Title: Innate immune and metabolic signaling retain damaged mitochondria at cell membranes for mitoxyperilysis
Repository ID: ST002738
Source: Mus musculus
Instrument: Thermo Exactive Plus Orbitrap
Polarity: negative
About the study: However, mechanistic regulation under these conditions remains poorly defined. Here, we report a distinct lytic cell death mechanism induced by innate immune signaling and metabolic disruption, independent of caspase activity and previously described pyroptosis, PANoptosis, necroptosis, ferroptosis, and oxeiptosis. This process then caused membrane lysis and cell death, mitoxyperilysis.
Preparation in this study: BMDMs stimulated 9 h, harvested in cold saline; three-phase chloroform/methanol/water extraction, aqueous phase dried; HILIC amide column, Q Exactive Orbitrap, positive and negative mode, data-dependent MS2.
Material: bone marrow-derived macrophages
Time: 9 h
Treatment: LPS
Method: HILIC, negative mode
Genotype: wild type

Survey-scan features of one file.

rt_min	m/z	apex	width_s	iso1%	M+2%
15.03	824.4037	5.2e5	18	-	-
15.03	740.4604	4.8e5	25	-	-
15.03	822.4066	4.1e5	18	-	-
15.03	672.5156	3.7e5	18	-	-
15.03	733.4708	3.4e5	18	-	-
15.03	807.4465	3.1e5	14	-	-
15.03	820.4096	2.6e5	11	-	-
15.03	573.6123	2.3e5	9	-	-
15.03	574.6110	1.8e5	14	-	-
15.03	779.4659	1.4e5	9	-	-
15.03	170.8333	1.2e5	11	-	-
15.07	682.5023	7.5e5	20	-	-
15.07	624.5427	6.5e5	18	-	-
15.07	853.3846	3.9e5	16	-	-
15.07	821.4080	3.4e5	16	-	-
15.07	827.3993	3.0e5	18	-	-
15.07	94.9150	2.4e5	14	-	-
15.07	858.3768	2.0e5	14	-	-
15.07	94.9357	1.8e5	14	-	-
15.07	94.9158	9.0e4	18	-	-
15.07	576.5808	5.1e4	11	-	-
15.11	737.4650	6.6e5	18	-	-
15.11	690.5305	6.2e5	18	-	-
15.11	645.5337	3.6e5	18	-	-
15.11	865.4069	2.7e5	9	-	-
15.11	718.5118	2.1e5	16	-	-
15.11	720.5077	1.9e5	16	-	-
15.11	864.4084	1.7e5	16	-	-
15.11	605.5872	1.4e5	7	-	-
15.11	654.5197	1.2e5	7	-	-
15.14	659.5525	8.8e5	18	-	-
15.14	662.5478	7.7e5	18	-	-
15.14	689.5320	6.6e5	18	-	-
15.14	602.5918	6.5e5	9	-	-
15.14	688.5336	5.6e5	18	-	-
15.14	691.5290	5.2e5	18	-	-
15.14	601.5928	5.1e5	18	-	-
15.14	603.5898	4.9e5	11	-	-
15.14	629.5749	4.7e5	11	-	-
15.14	687.5349	4.1e5	14	-	-
15.14	836.4278	3.6e5	14	-	-
15.14	572.6150	3.1e5	9	-	-
15.14	745.4926	2.7e5	14	-	-
15.14	92.9378	2.6e5	11	-	-
15.14	804.4516	2.3e5	14	-	-
15.14	275.9168	2.1e5	11	-	-
15.14	778.4676	2.1e5	16	-	-
15.14	222.8501	1.8e5	7	-	-
15.14	719.5091	1.7e5	16	-	-
15.18	522.6823	1.2e6	11	-	-
15.18	188.8807	1.2e6	11	-	-
15.18	820.4674	1.1e6	9	-	-
15.18	140.8968	1.0e6	11	-	-
15.18	640.5987	1.0e6	13	38	-
15.18	661.5498	9.9e5	18	-	-
15.18	530.6704	9.6e5	11	-	-
15.18	816.4731	9.4e5	13	-	-
15.18	758.5156	8.9e5	7	-	-
15.18	472.7121	8.3e5	9	-	-
15.18	822.4643	7.2e5	9	-	-
15.18	747.4898	7.1e5	16	-	-
15.18	762.5096	7.0e5	9	-	-
15.18	814.4758	6.8e5	9	-	-
15.18	658.5542	6.8e5	18	-	-
15.18	670.5765	6.5e5	7	-	-
15.18	746.4918	6.2e5	9	-	-
15.18	630.5739	6.2e5	18	-	-
15.18	631.5719	5.9e5	18	-	-
15.18	748.4905	5.9e5	18	67	62
15.18	590.6269	5.7e5	11	-	-
15.18	182.8910	5.5e5	9	-	-
15.18	142.8937	5.1e5	13	-	-
15.18	632.5703	4.8e5	18	-	-
15.18	761.5114	4.5e5	9	-	-
15.18	633.5693	4.5e5	18	-	-
15.18	164.9410	4.2e5	9	-	-
15.18	878.4271	4.2e5	7	-	-
15.18	125.8732	3.7e5	9	-	-
15.18	657.5558	3.4e5	18	-	-
15.18	615.6138	3.0e5	14	-	-
15.18	183.8896	2.8e5	11	-	-
15.18	336.7882	2.8e5	11	-	-
15.18	185.8868	2.7e5	16	-	-
15.18	847.4509	2.6e5	9	-	-
15.18	454.7029	2.5e5	7	-	-
15.22	604.6860	1.2e6	7	-	-
15.22	276.8324	1.1e6	9	-	-
15.22	724.5995	9.8e5	7	-	-
15.22	842.5163	6.6e5	7	-	-
15.22	713.5759	6.3e5	7	-	-
15.22	206.9357	6.3e5	11	-	-
15.22	840.5198	6.0e5	7	-	-
15.22	256.0591	5.9e5	11	-	-
15.22	280.8267	5.7e5	9	-	-
15.22	670.6335	4.6e5	7	-	-
15.22	251.1037	4.5e5	9	-	-
15.22	685.5960	4.0e5	7	-	-
15.22	625.6393	4.0e5	7	-	-
15.22	782.5594	3.3e5	7	-	-
15.22	260.0231	2.5e5	16	-	-
15.25	302.8740	1.2e6	9	-	-
15.25	324.9216	1.1e6	9	-	-
15.25	206.0024	8.9e5	13	-	-
15.25	146.9831	7.8e5	11	-	-
15.25	104.9539	7.4e5	9	-	-
15.25	178.9251	6.9e5	7	-	-
15.25	374.0445	6.2e5	7	-	-
15.25	148.9801	3.7e5	9	-	-
15.25	189.9711	3.1e5	7	-	-
15.25	207.9995	3.0e5	9	-	-
15.29	266.9628	1.2e6	7	-	-
15.29	148.0439	1.1e6	13	-	-
15.29	60.0166	9.2e5	7	-	-
15.29	214.0156	9.0e5	22	-	-
15.29	506.9370	7.9e5	7	-	-
15.29	350.9630	6.0e5	7	-	-
15.29	335.0337	4.9e5	20	-	-
15.29	268.9598	3.7e5	13	-	-
15.29	307.1123	3.6e5	7	-	-
15.29	313.1381	2.9e5	11	-	-
15.29	87.0086	2.9e5	20	-	-
15.29	290.9340	2.2e5	22	-	-
15.29	207.9341	1.5e5	13	-	-
15.33	179.0562	1.2e6	18	-	-
15.33	125.8992	1.1e6	18	-	-
15.33	134.8662	8.4e5	20	-	-
15.33	113.0245	6.4e5	18	-	-
15.33	231.1350	5.2e5	16	-	-
15.33	394.0531	4.9e5	13	-	-
15.33	372.9372	4.8e5	20	-	-
15.33	417.0366	4.8e5	22	-	-
15.33	476.0560	4.3e5	13	-	-
15.33	132.0125	4.0e5	20	-	-
15.33	842.9840	4.0e5	7	81	-
15.33	129.0558	2.5e5	25	-	-
15.33	135.0300	2.4e5	22	-	-
15.33	640.0644	2.4e5	9	-	-
15.33	324.0063	1.7e5	7	-	-
15.33	157.0120	1.3e5	31	-	-
15.33	321.0181	1.2e5	11	-	-
15.36	136.8632	6.4e5	20	-	-
15.36	454.9401	5.8e5	20	-	-
15.36	815.0010	5.6e5	14	-	-
15.36	814.0019	5.4e5	16	-	-
15.36	896.0055	4.8e5	14	81	-
15.36	676.9811	4.4e5	11	-	-
15.36	802.9788	3.9e5	14	-	-
15.36	581.0428	3.5e5	11	-	-
15.36	558.0600	3.3e5	9	-	-
15.36	801.9795	3.2e5	11	-	-
15.36	161.0457	3.0e5	9	-	-
15.36	221.8006	2.9e5	9	-	-
15.36	844.9813	2.7e5	9	-	-
15.36	140.9728	2.4e5	11	-	-
15.36	456.9375	2.1e5	14	-	-
15.36	114.9364	2.1e5	9	-	-
15.36	840.9888	1.9e5	9	-	-
15.36	722.0679	1.8e5	14	-	-
15.36	745.0510	1.7e5	16	-	-
15.36	762.9778	9.4e4	14	-	-
15.36	570.0159	7.8e4	9	-	-
15.40	71.0135	9.0e5	18	-	-
15.40	560.9882	6.0e5	18	-	-
15.40	153.0169	5.3e5	16	-	-
15.40	826.0238	5.1e5	18	60	-
15.40	234.9758	4.6e5	14	-	-
15.40	785.0225	3.2e5	14	54	-
15.40	482.9799	3.2e5	11	-	-
15.40	855.5061	3.0e5	9	55	-
15.40	642.9930	2.9e5	18	-	-
15.40	236.9712	2.4e5	11	-	-
15.40	253.0305	2.3e5	16	-	-
15.40	477.9876	2.2e5	25	-	-
15.40	732.9973	2.1e5	9	-	-
15.40	398.9820	2.1e5	9	-	-
15.40	131.0350	1.7e5	14	-	-
15.40	374.9345	1.6e5	9	-	-
15.40	296.0187	1.4e5	16	-	-
15.40	212.8350	7.6e4	9	-	-
15.40	141.0509	6.2e4	14	-	-
15.44	396.9815	9.3e5	25	-	-
15.44	867.0264	7.7e5	16	53	-
15.44	884.9827	4.2e5	14	-	-
15.44	620.0250	3.2e5	20	-	-
15.44	115.0401	2.9e5	18	-	-
15.44	212.0905	2.9e5	16	-	-
15.44	865.0335	2.3e5	16	-	-
15.44	249.9782	2.0e5	11	-	-
15.44	128.0046	1.8e5	14	-	-
15.44	97.0269	1.7e5	11	-	-
15.44	140.9950	8.6e4	16	-	-
15.44	225.9945	6.5e4	14	-	-
15.44	66.9163	5.4e4	16	-	-
15.48	269.1118	9.2e5	11	-	-
15.48	82.0031	4.2e5	22	-	-
15.48	499.0396	2.9e5	20	-	-
15.48	826.5257	2.5e5	34	121	-
15.48	124.0016	1.8e5	14	-	-
15.48	143.1078	1.8e5	14	-	-
15.48	803.9789	1.7e5	14	-	-
15.48	141.0413	8.2e4	14	-	-
15.52	381.1257	8.8e5	9	-	-
15.52	463.1285	7.6e5	9	-	-
15.52	91.6327	7.2e5	18	-	-
15.52	627.1364	5.6e5	9	-	-
15.52	838.0487	5.5e5	14	-	-
15.52	545.1310	5.0e5	7	-	-
15.52	748.0541	4.6e5	13	-	-
15.52	143.9913	3.9e5	31	-	-
15.52	290.0331	3.6e5	11	-	-
15.52	476.9895	1.8e5	11	-	-
15.52	663.0469	1.6e5	16	-	-
15.52	232.0125	1.6e5	18	-	-
15.52	85.5946	5.9e4	14	-	-
15.55	854.1042	1.2e6	11	31	-
15.55	420.0396	1.1e6	11	-	-
15.55	502.0424	1.0e6	11	-	-
15.55	225.0241	8.9e5	27	-	-
15.55	176.0275	8.1e5	11	-	-
15.55	221.0932	7.6e5	9	-	-
15.55	338.0364	7.1e5	11	-	-
15.55	584.0460	6.9e5	13	-	-
15.55	666.0501	6.5e5	11	-	-
15.55	244.1302	5.0e5	20	-	-
15.55	303.0963	4.3e5	9	-	-
15.55	422.0367	4.0e5	11	-	-
15.55	184.0593	3.8e5	11	-	-
15.55	538.0421	3.8e5	16	-	-
15.55	228.0852	3.5e5	9	-	-
15.55	504.0393	3.4e5	9	-	-
15.55	349.0916	3.2e5	9	-	-
15.55	365.1306	2.7e5	11	-	-
15.55	141.0618	2.6e5	16	-	-
15.55	256.0333	2.4e5	13	-	-
15.55	586.0430	2.4e5	13	-	-
15.55	670.0235	1.8e5	9	-	-
15.55	283.2641	8.3e4	22	-	-
15.55	213.1245	7.3e4	16	-	-
15.59	201.1246	1.1e6	11	-	-
15.59	612.0656	1.1e6	18	-	-
15.59	694.0695	1.0e6	18	29	-
15.59	776.0739	7.4e5	16	36	-
15.59	283.1274	5.9e5	13	-	-
15.59	583.1459	5.2e5	9	-	-
15.59	419.1389	5.0e5	9	-	-
15.59	238.0252	4.8e5	13	-	-
15.59	501.1412	3.9e5	13	-	-
15.59	140.9997	3.8e5	13	-	-
15.59	292.0335	3.6e5	13	-	-
15.59	313.1380	3.6e5	9	-	-
15.59	413.0860	3.0e5	9	-	-
15.59	61.9879	2.9e5	20	-	-
15.59	340.0337	2.6e5	9	-	-
15.59	163.0401	2.4e5	11	-	-
15.59	665.1497	2.3e5	9	-	-
15.59	141.0335	2.0e5	18	-	-
15.59	754.0926	1.9e5	11	-	-
15.59	620.0470	1.8e5	11	-	-
15.59	305.0804	7.0e4	20	-	-
15.63	344.0729	1.2e6	16	14	-
15.63	426.0762	8.8e5	18	-	-
15.63	202.0486	8.6e5	16	-	-
15.63	231.1349	8.1e5	9	-	-
15.63	327.0633	7.8e5	9	-	-
15.63	429.9724	7.3e5	9	-	-
15.63	511.9747	6.9e5	9	-	-
15.63	167.0212	5.8e5	11	-	-
15.63	593.9783	5.7e5	9	-	-
15.63	508.0788	5.6e5	18	-	-
15.63	590.0823	4.7e5	18	-	-
15.63	675.9839	4.4e5	9	-	-
15.63	536.0415	2.7e5	9	-	-
15.63	766.0209	2.1e5	7	-	-
15.63	119.0170	2.1e5	13	-	-
15.63	356.0288	2.0e5	16	-	-
15.63	506.0160	1.9e5	13	-	-
15.66	755.9916	1.1e6	11	-	-
15.66	125.0044	7.9e5	9	-	-
15.66	837.9953	5.3e5	9	-	-
15.66	837.0950	4.6e5	9	-	-
15.66	236.0210	4.0e5	13	-	-
15.66	347.9695	4.0e5	9	-	-
15.66	757.9868	3.5e5	9	-	-
15.66	191.9950	2.8e5	9	-	-
15.66	121.0296	2.6e5	45	-	-
15.66	356.0011	2.5e5	9	-	-
15.66	208.9850	2.1e5	9	-	-
15.66	207.0081	1.3e5	9	-	-
15.70	219.0455	1.1e6	9	-	-
15.70	858.0782	3.0e5	18	-	-
15.70	613.0693	2.5e5	16	-	-
15.70	140.9985	2.2e5	20	-	-
15.70	255.2329	1.8e5	27	-	-
15.70	157.0869	8.0e4	27	-	-
15.74	101.0608	1.6e5	20	-	-
15.78	360.0655	1.1e6	14	-	-
15.78	442.0683	1.1e6	11	-	-
15.78	606.0746	8.7e5	11	25	-
15.78	296.1350	4.9e5	13	-	-
15.78	785.0225	3.1e5	16	-	-
15.78	143.1078	2.1e5	34	-	-
15.78	265.0748	1.5e5	29	-	-
15.78	65.0839	1.2e5	18	-	-
15.81	524.0711	1.1e6	11	-	-
15.81	688.0804	8.2e5	11	-	-
15.81	278.0622	7.2e5	9	-	-
15.81	770.0841	6.5e5	11	39	-
15.81	83.0136	4.0e5	20	-	-
15.81	852.0888	3.1e5	9	-	-
15.81	144.0384	2.9e5	18	-	-
15.81	240.0806	2.7e5	11	-	-
15.81	269.0878	2.5e5	23	-	-
15.81	144.0245	2.2e5	22	-	-
15.81	744.0192	2.0e5	16	-	-
15.81	225.0616	6.9e4	20	-	-
15.85	359.1194	6.9e5	20	-	-
15.85	865.0329	2.9e5	27	-	-
15.85	827.0234	2.9e5	23	-	-
15.85	281.1146	1.4e5	11	-	-
15.89	187.1089	7.7e5	18	-	-
15.89	472.0364	5.5e5	29	-	-
15.89	867.5281	2.9e5	11	-	-
15.89	147.9466	2.8e5	18	-	-
15.89	144.0246	2.1e5	18	-	-
15.89	401.0417	1.8e5	18	-	-
15.89	97.0295	1.8e5	9	-	-
15.89	691.1899	1.7e5	27	-	-
15.89	897.0054	1.7e5	11	145	-
15.89	215.0100	1.6e5	16	-	-
15.89	390.0007	9.4e4	20	-	-
15.89	395.9848	8.3e4	20	-	-
15.89	225.0269	7.1e4	23	-	-
15.89	66.9163	7.0e4	23	-	-
15.89	292.0025	5.9e4	11	-	-
15.93	73.0291	7.6e5	27	-	-
15.93	258.1458	7.2e5	9	-	-
15.93	141.0338	5.5e5	29	-	-
15.93	838.5502	4.6e5	27	84	-
15.93	82.0031	3.6e5	20	-	-
15.93	141.0610	3.0e5	27	-	-
15.93	308.0308	2.3e5	9	-	-
15.93	72.3213	1.5e5	25	-	-
15.93	140.9958	1.2e5	50	-	-
15.93	236.9713	7.8e4	18	-	-
15.96	140.9986	3.9e5	11	-	-
15.96	97.0269	1.8e5	9	-	-
15.96	65.0838	1.4e5	14	-	-
15.96	140.9924	1.0e5	47	-	-
15.96	141.0503	8.7e4	23	-	-
15.96	226.0274	7.7e4	18	-	-
15.96	784.0333	6.7e4	16	-	-
15.96	387.2268	6.1e4	18	-	-
16.00	367.0615	7.2e5	9	-	-
16.00	879.5508	6.6e5	27	-	-
16.00	213.0380	4.7e5	7	-	-
16.00	125.0244	4.1e5	20	-	-
16.00	403.0833	3.2e5	16	-	-
16.00	72.9927	2.9e5	11	-	-
16.00	857.0666	2.4e5	9	-	-
16.00	155.0326	2.0e5	16	-	-
16.00	374.0059	2.0e5	27	-	-
16.00	87.0450	2.0e5	27	-	-
16.00	185.1119	1.8e5	11	-	-
16.00	143.0713	1.7e5	16	-	-
16.00	386.9453	8.2e4	23	-	-
16.00	140.9822	7.7e4	54	-	-
16.00	85.5946	6.7e4	27	-	-
16.04	149.0456	1.2e6	23	-	-
16.04	753.0815	1.1e6	11	25	-
16.04	671.0757	1.0e6	11	-	-
16.04	835.0837	9.8e5	9	19	-
16.04	95.0138	8.7e5	25	-	-
16.04	589.0718	7.9e5	11	-	-
16.04	201.0382	7.9e5	20	-	-
16.04	399.0261	7.5e5	9	-	-
16.04	481.0288	6.6e5	9	-	-
16.04	317.0231	6.1e5	11	-	-
16.04	235.0200	5.8e5	11	-	-
16.04	99.0064	5.5e5	18	-	-
16.04	341.1969	5.2e5	262	-	-
16.04	141.0342	5.1e5	98	-	-
16.04	345.0157	5.0e5	11	-	-
16.04	563.0329	4.6e5	9	-	-
16.04	427.0185	3.9e5	9	-	-
16.04	499.0393	3.8e5	11	-	-
16.04	509.0209	3.4e5	7	-	-
16.04	581.0432	3.2e5	16	-	-
16.04	343.0623	3.2e5	9	-	-
16.04	243.0486	3.1e5	9	-	-
16.04	775.0622	2.7e5	9	-	-
16.04	181.0094	2.7e5	7	-	-
16.04	727.0399	2.7e5	11	-	-
16.04	141.0523	1.6e5	16	-	-
16.04	319.0390	1.6e5	16	-	-
16.04	233.1546	8.6e4	52	-	-
16.04	304.9666	6.5e4	11	-	-
16.08	838.0477	1.1e6	27	-	-
16.08	225.0242	1.1e6	31	-	-
16.08	645.0366	3.3e5	7	-	-
16.08	327.0462	2.8e5	11	-	-
